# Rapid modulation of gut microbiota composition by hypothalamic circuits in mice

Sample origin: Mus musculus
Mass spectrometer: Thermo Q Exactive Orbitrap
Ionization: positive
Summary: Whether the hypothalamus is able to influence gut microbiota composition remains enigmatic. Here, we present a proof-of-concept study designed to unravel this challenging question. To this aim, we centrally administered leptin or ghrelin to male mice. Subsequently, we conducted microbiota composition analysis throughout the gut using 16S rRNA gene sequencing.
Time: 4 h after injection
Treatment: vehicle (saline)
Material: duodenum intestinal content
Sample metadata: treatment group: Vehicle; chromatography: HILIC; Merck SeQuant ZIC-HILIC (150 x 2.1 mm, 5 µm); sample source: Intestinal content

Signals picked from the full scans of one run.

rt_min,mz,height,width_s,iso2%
0.10,64.0160,7.7e5,10,-
0.16,81.0421,9.0e4,20,-
0.21,83.0574,2.5e5,20,-
0.32,64.0160,7.8e5,33,-
0.32,62.0603,2.7e5,25,-
0.59,105.0423,8.1e5,26,-
0.59,61.0399,2.8e5,16,-
0.59,81.0648,3.9e4,29,-
0.65,102.0913,4.8e5,45,-
0.65,96.0637,3.8e5,13,-
0.65,76.0394,3.7e5,16,-
0.65,60.0811,3.4e5,33,-
0.65,82.0526,7.2e4,13,-
0.70,146.9803,1.1e6,29,-
0.70,137.0458,8.2e5,26,-
0.75,81.0482,4.1e4,16,-
0.92,369.3513,1.7e6,13,-
0.92,372.3105,6.5e5,10,-
0.92,228.1958,6.1e5,14,-
0.92,634.5401,5.6e5,13,-
0.92,355.2840,3.6e5,13,-
0.92,896.7697,2.8e5,17,-
0.92,872.7692,2.6e5,20,-
0.92,898.7830,1.5e5,20,-
0.98,275.1422,1.1e6,14,-
0.98,210.1125,8.4e5,17,-
0.98,171.1492,8.2e5,17,-
0.98,309.2422,7.3e5,24,-
0.98,179.0638,6.2e5,17,-
0.98,180.1019,5.1e5,14,-
0.98,355.2478,4.6e5,14,-
0.98,139.1118,4.2e5,10,-
0.98,300.2896,3.2e5,20,-
0.98,324.2894,2.7e5,20,-
0.98,114.0551,2.2e5,20,-
0.98,251.1852,1.9e5,20,-
0.98,321.2421,1.6e5,17,-
0.98,326.3050,1.4e5,20,-
0.98,237.1485,1.4e5,17,-
0.98,224.1280,1.2e5,50,-
0.98,211.1693,1.1e5,14,-
0.98,280.2633,8.8e4,17,-
0.98,83.0496,7.6e4,34,-
0.98,175.1319,7.3e4,30,-
0.98,348.2897,4.7e4,24,-
1.03,60.0447,9.0e5,17,-
1.03,501.3072,9.0e5,10,-
1.03,424.3053,6.6e5,17,-
1.03,130.0499,6.1e5,14,-
1.03,291.1699,5.8e5,10,-
1.03,256.1751,5.1e5,24,-
1.03,239.1487,2.9e5,27,-
1.03,229.1545,2.8e5,20,-
1.03,388.2537,2.7e5,14,-
1.03,372.2486,2.0e5,10,-
1.03,186.1488,1.6e5,20,-
1.03,520.3305,1.4e5,20,-
1.03,874.7821,1.2e5,17,-
1.03,199.1076,6.5e4,20,-
1.03,193.1587,6.2e4,14,-
1.09,210.1487,1.3e6,17,-
1.09,261.1265,1.1e6,14,-
1.09,219.0797,6.0e5,17,-
1.09,413.2754,3.0e5,10,-
1.09,208.1332,1.9e5,24,-
1.09,300.1916,1.6e5,13,-
1.09,181.1334,1.4e5,24,-
1.09,399.2599,1.1e5,13,-
1.09,473.2964,1.0e5,13,-
1.09,206.1174,4.4e4,13,-
1.15,144.1019,8.9e5,13,-
1.15,136.1121,4.9e5,10,-
1.15,192.1382,2.0e5,20,-
1.15,342.1729,7.4e4,13,-
1.20,217.1181,5.2e5,17,-
1.20,60.0810,3.3e5,20,-
1.20,128.1069,1.4e5,13,-
1.20,166.1225,6.7e4,17,-
1.20,116.1070,5.5e4,115,-
1.20,226.1647,4.7e4,85,-
1.20,137.0711,4.7e4,13,-
1.20,114.0700,3.8e4,13,-
1.26,88.0393,9.5e5,23,-
1.26,86.0600,6.6e5,20,-
1.26,244.1904,6.3e5,10,-
1.26,146.0964,3.9e5,10,-
1.26,71.0604,3.7e5,10,-
1.26,516.2984,3.2e5,17,-
1.26,174.1276,3.1e5,20,-
1.26,123.0852,2.3e5,17,-
1.26,268.1904,1.7e5,13,-
1.26,170.1174,1.3e5,63,-
1.26,480.2771,1.2e5,17,-
1.26,111.0553,1.0e5,132,-
1.26,76.0757,7.2e4,20,-
1.26,112.0870,6.3e4,17,-
1.26,156.1018,5.9e4,27,-
1.26,75.0998,4.5e4,20,-
1.31,374.2101,1.6e6,17,-
1.31,187.1076,1.2e6,13,-
1.31,158.0963,7.6e5,13,-
1.31,227.1387,7.4e5,27,-
1.31,388.2257,6.4e5,13,-
1.31,231.1337,5.5e5,20,-
1.31,228.1592,5.4e5,13,-
1.31,303.1688,4.2e5,10,-
1.31,180.1017,4.1e5,13,-
1.31,62.0603,4.0e5,23,-
1.31,371.2421,2.1e5,13,-
1.31,126.0913,1.6e5,43,-
1.31,389.2541,1.2e5,26,-
1.31,214.1437,9.8e4,10,-
1.31,144.0807,7.8e4,46,-
1.37,242.1384,1.2e6,13,-
1.37,256.1540,7.1e5,16,-
1.37,268.1539,6.9e5,16,-
1.37,196.0967,1.6e5,23,-
1.37,129.1020,1.5e5,33,-
1.37,339.2525,1.4e5,10,-
1.37,172.0966,9.8e4,13,-
1.37,181.0969,9.7e4,36,-
1.37,294.2271,8.9e4,135,-
1.37,123.0995,5.9e4,20,-
1.37,240.1228,5.3e4,17,-
1.37,117.1022,4.5e4,82,-
1.42,140.1069,1.9e6,16,-
1.42,212.1490,1.6e6,16,-
1.42,216.1228,1.2e6,16,-
1.42,72.0808,8.3e5,13,-
1.42,151.0964,8.1e5,33,-
1.42,104.0705,7.9e5,88,-
1.42,137.0457,7.9e5,166,-
1.42,563.2648,6.9e5,13,-
1.42,168.1229,6.8e5,33,-
1.42,64.0160,5.0e5,46,-
1.42,105.0423,4.8e5,16,-
1.42,186.1123,4.2e5,10,-
1.42,79.9897,2.5e5,16,-
1.42,346.1790,2.2e5,16,-
1.42,167.0814,6.8e4,39,-
1.42,109.0716,5.5e4,43,-
1.48,238.1435,1.8e6,20,-
1.48,256.1751,1.3e6,16,-
1.48,599.2857,1.2e6,16,-
1.48,529.3266,1.0e6,16,-
1.48,239.1484,9.4e5,16,-
1.48,332.1633,7.3e5,16,-
1.48,392.2174,7.1e5,16,-
1.48,376.1894,7.0e5,10,-
1.48,300.2012,3.7e5,16,-
1.48,360.1944,3.6e5,13,-
1.48,482.3472,3.2e5,10,-
1.48,212.1280,3.0e5,23,-
1.48,473.2781,2.4e5,16,-
1.48,445.2475,2.2e5,13,-
1.48,83.0398,2.1e5,29,-
1.48,203.1389,8.4e4,131,-
1.48,140.0705,6.0e4,73,-
1.53,342.2382,1.7e6,20,-
1.53,344.2612,1.3e6,10,-
1.53,164.0817,1.2e6,13,-
1.53,80.0492,1.1e6,13,-
1.53,356.2536,9.9e5,16,-
1.53,215.1388,9.0e5,13,-
1.53,372.2923,8.6e5,13,-
1.53,201.1232,8.2e5,13,-
1.53,372.2486,7.2e5,19,-
1.53,144.1019,5.1e5,13,-
1.53,344.2272,4.8e5,16,-
1.53,455.3228,4.5e5,10,-
1.53,115.0500,4.5e5,13,-
1.53,146.0811,4.1e5,13,-
1.53,112.0756,3.2e5,13,-
1.53,243.1698,2.7e5,26,-
1.53,461.2417,1.8e5,10,-
1.53,89.0709,1.2e5,39,-
1.58,314.2069,1.5e6,13,-
1.58,328.2225,1.4e6,16,-
1.58,401.2387,1.1e6,20,-
1.58,132.0655,1.0e6,13,-
1.58,217.1181,1.0e6,16,-
1.58,441.3066,6.6e5,16,-
1.58,443.2861,6.5e5,13,-
1.58,376.2225,4.8e5,10,-
1.58,344.2178,4.3e5,16,-
1.58,325.2116,3.1e5,16,-
1.58,274.1832,2.2e5,13,-
1.58,114.0550,2.2e5,16,-
1.58,128.0704,1.2e5,56,-
1.58,487.3120,8.2e4,20,-
1.58,164.0375,6.7e4,16,-
1.58,213.1232,6.3e4,19,-
1.58,156.0767,5.5e4,26,-
1.58,93.0447,4.1e4,36,-
1.64,263.1056,1.5e6,13,-
1.64,302.1706,9.7e5,20,-
1.64,406.2329,5.7e5,10,-
1.64,152.1069,4.9e5,16,-
1.64,377.2275,4.7e5,10,-
1.64,230.1649,4.2e5,13,-
1.64,569.3653,3.7e5,20,-
1.64,388.2536,3.4e5,16,-
1.64,250.1591,2.5e5,10,-
1.64,802.6762,1.3e5,10,-
1.69,256.1023,1.9e6,13,-
1.69,340.0844,1.4e6,13,-
1.69,193.1586,1.3e6,20,-
1.69,139.0501,1.1e6,10,-
1.69,357.1109,1.1e6,13,-
1.69,718.5794,5.7e5,10,-
1.69,223.1690,4.8e5,16,-
1.69,135.1167,2.9e5,20,-
1.69,445.2648,2.9e5,13,-
1.69,175.1480,2.7e5,10,-
1.69,202.1072,2.5e5,23,-
1.69,229.1544,2.0e5,23,-
1.69,387.2231,1.4e5,13,-
1.69,299.1387,8.8e4,20,-
1.69,82.0526,7.2e4,115,-
1.75,144.9821,1.6e6,23,-
1.75,363.2120,5.8e5,10,-
1.75,489.3044,5.8e5,16,-
1.75,198.1123,3.5e5,10,-
1.75,484.3630,3.5e5,16,-
1.75,415.2546,3.2e5,23,-
1.75,542.3547,2.5e5,16,-
1.75,373.2211,1.4e5,20,-
1.75,108.0574,1.2e5,131,-
1.75,172.1331,7.2e4,49,-
1.75,131.1178,6.6e4,79,-
1.75,148.0968,4.5e4,29,-
1.80,432.2797,2.4e5,23,-
1.80,328.1860,1.7e5,23,-
1.80,314.1707,1.3e5,13,-
1.80,301.1755,7.8e4,20,-
1.86,262.1645,1.2e6,10,-
1.86,178.0895,1.0e6,10,-
1.86,154.0498,9.7e5,13,-
1.86,272.1311,4.8e5,16,-
1.86,482.3301,4.3e5,10,-
1.86,184.0967,3.7e5,20,-
1.86,190.1072,3.7e5,13,-
1.86,227.1388,3.0e5,13,-
1.86,114.0913,2.3e5,20,-
1.86,540.3354,2.0e5,13,-
1.86,245.1493,1.9e5,13,-
1.86,208.1122,1.8e5,10,-
1.86,512.3434,1.6e5,16,-
1.86,127.0866,1.6e5,98,-
1.86,614.3172,1.6e5,16,-
1.86,142.1226,7.8e4,56,-
1.86,133.0761,7.6e4,16,-
1.91,116.0706,1.9e6,125,-
1.91,263.1058,1.3e6,13,-
1.91,531.3094,1.2e6,33,-
1.91,330.2019,1.2e6,13,-
1.91,224.0763,9.0e5,13,-
1.91,390.2347,8.6e5,10,-
1.91,114.0550,8.3e5,10,-
1.91,247.1285,7.9e5,10,-
1.91,208.0637,7.6e5,10,-
1.91,277.1215,7.1e5,16,-
1.91,176.0375,6.5e5,13,-
1.91,473.2967,5.5e5,10,-
1.91,436.2537,5.3e5,13,-
1.91,130.0611,5.1e5,16,-
1.91,154.0617,5.1e5,13,-
1.91,176.0916,5.0e5,19,-
1.91,88.0757,4.6e5,92,-
1.91,360.2121,4.3e5,13,-
1.91,431.2317,3.7e5,10,-
1.91,361.1977,3.6e5,19,-
1.91,286.1758,3.6e5,13,-
1.91,358.1966,3.2e5,16,-
1.91,266.0867,3.1e5,13,-
1.91,432.2221,3.0e5,10,-
1.91,290.1416,3.0e5,16,-
1.91,218.1209,2.7e5,23,-
1.91,185.0920,2.3e5,16,-
1.91,433.2109,2.3e5,10,-
1.91,161.0920,2.2e5,13,-
1.91,86.0963,2.1e5,122,-
1.91,124.1001,2.0e5,16,-
1.91,439.2913,2.0e5,16,-
1.91,417.2158,2.0e5,23,-
1.91,208.0459,2.0e5,16,-
1.91,459.2807,1.8e5,13,-
1.91,204.0866,1.5e5,13,-
1.91,141.1134,1.5e5,62,-
1.91,400.2634,1.5e5,16,-
1.91,501.3350,1.5e5,13,-
1.91,284.1600,1.5e5,16,-
1.91,420.2217,1.3e5,13,-
1.91,348.1581,1.3e5,23,-
1.91,457.2649,1.2e5,23,-
1.91,390.1688,1.2e5,23,-
1.91,372.2123,1.2e5,26,-
1.91,189.1233,1.1e5,36,-
1.91,131.0814,9.8e4,19,-
1.91,471.2807,9.3e4,16,-
1.91,544.3152,7.6e4,33,-
1.91,515.2861,7.3e4,23,-
1.91,162.0582,6.5e4,20,-
1.91,123.0996,5.9e4,85,-
1.97,300.1914,1.8e6,13,-
1.97,177.1637,8.1e5,10,-
1.97,195.1743,6.5e5,10,-
1.97,344.2176,6.2e5,16,-
1.97,176.0739,6.2e5,10,-
1.97,83.0577,4.6e5,46,-
1.97,123.0853,3.5e5,23,-
1.97,172.0967,3.5e5,16,-
1.97,528.3388,3.3e5,13,-
1.97,214.1072,2.9e5,16,-
1.97,259.1648,2.1e5,13,-
1.97,444.2225,1.9e5,10,-
1.97,85.0654,1.7e5,13,-
1.97,476.3064,1.6e5,26,-
1.97,173.1285,1.6e5,16,-
1.97,196.0967,1.5e5,20,-
1.97,485.2962,1.3e5,13,-
2.02,417.2339,6.3e5,13,-
2.02,188.0739,2.5e5,13,-
2.02,555.3497,1.2e5,16,-
2.02,168.1018,8.0e4,16,-
2.07,249.0901,8.5e5,13,-
2.07,844.6866,7.5e5,16,20
2.07,497.3581,5.2e5,10,-
2.07,425.2390,3.9e5,13,-
2.07,429.2702,3.2e5,36,-
2.07,216.0688,2.9e5,10,-
2.07,480.3314,2.9e5,20,-
2.07,185.1284,2.7e5,13,-
2.07,399.2234,2.0e5,10,-
2.07,816.6551,1.8e5,13,-
2.07,155.1178,1.3e5,59,-
2.07,342.2016,1.1e5,16,-
2.07,213.1232,9.7e4,36,-
2.13,669.4142,1.8e6,13,-
2.13,551.2854,1.2e6,10,-
2.13,461.2715,1.2e6,13,-
2.13,408.2927,1.1e6,13,-
2.13,164.0739,6.6e5,13,-
2.13,141.0038,6.2e5,20,-
2.13,183.1128,5.7e5,13,-
2.13,818.6708,1.7e5,16,-
2.13,355.1972,1.7e5,20,-
2.13,510.3279,1.3e5,13,-
2.13,178.1226,3.4e4,49,-
2.18,100.0756,1.3e6,109,-
2.18,884.5429,1.0e6,13,26
2.18,529.3294,2.3e5,10,-
2.18,139.1117,2.1e5,16,-
2.18,402.1689,2.0e5,10,-
2.18,364.1862,2.0e5,33,-
2.18,790.6395,1.9e5,13,-
2.18,447.2595,1.8e5,20,-
2.18,860.5425,1.6e5,17,-
2.18,387.2234,1.5e5,33,-
2.18,169.0970,1.1e5,26,-
2.18,158.0811,1.0e5,16,-
2.18,385.2722,9.9e4,26,-
2.18,520.3321,8.7e4,26,-
2.18,502.2864,6.5e4,16,-
2.18,862.5540,5.5e4,13,-
2.18,110.0545,4.9e4,72,-
2.18,344.1811,4.9e4,17,-
2.18,81.0251,4.7e4,62,-
2.18,125.1073,4.0e4,17,-
2.18,208.1192,3.9e4,46,-
2.18,199.1805,3.8e4,16,-
2.18,147.9836,3.5e4,33,-
2.18,90.0943,3.2e4,43,-
2.24,734.5768,1.8e6,13,-
2.24,176.0739,4.7e5,17,-
2.24,298.1281,3.4e5,13,-
2.24,389.1847,1.7e5,20,-
2.24,451.2179,1.6e5,10,-
2.24,526.3236,1.0e5,13,-
2.24,595.3777,5.6e4,23,-
2.24,148.0967,5.2e4,140,-
2.24,548.3067,5.1e4,20,-
2.24,542.3176,3.9e4,17,-
2.29,250.0926,7.3e5,17,-
2.29,332.1810,5.9e5,17,-
2.29,340.2302,5.7e5,10,-
2.29,456.2810,4.0e5,16,-
2.29,141.1022,2.7e5,39,-
2.29,443.2320,1.8e5,10,-
2.29,329.1525,1.1e5,13,-
2.29,349.2078,8.1e4,13,-
2.29,158.0964,7.5e4,105,-
2.29,86.0235,4.7e4,102,-
2.29,226.1647,3.7e4,40,-
2.35,385.2440,1.4e6,16,-
2.35,413.2753,1.2e6,16,-
2.35,435.1903,9.4e5,13,-
2.35,217.1181,4.8e5,13,-
2.35,261.1441,2.1e5,16,-
2.35,282.1193,1.8e5,13,-
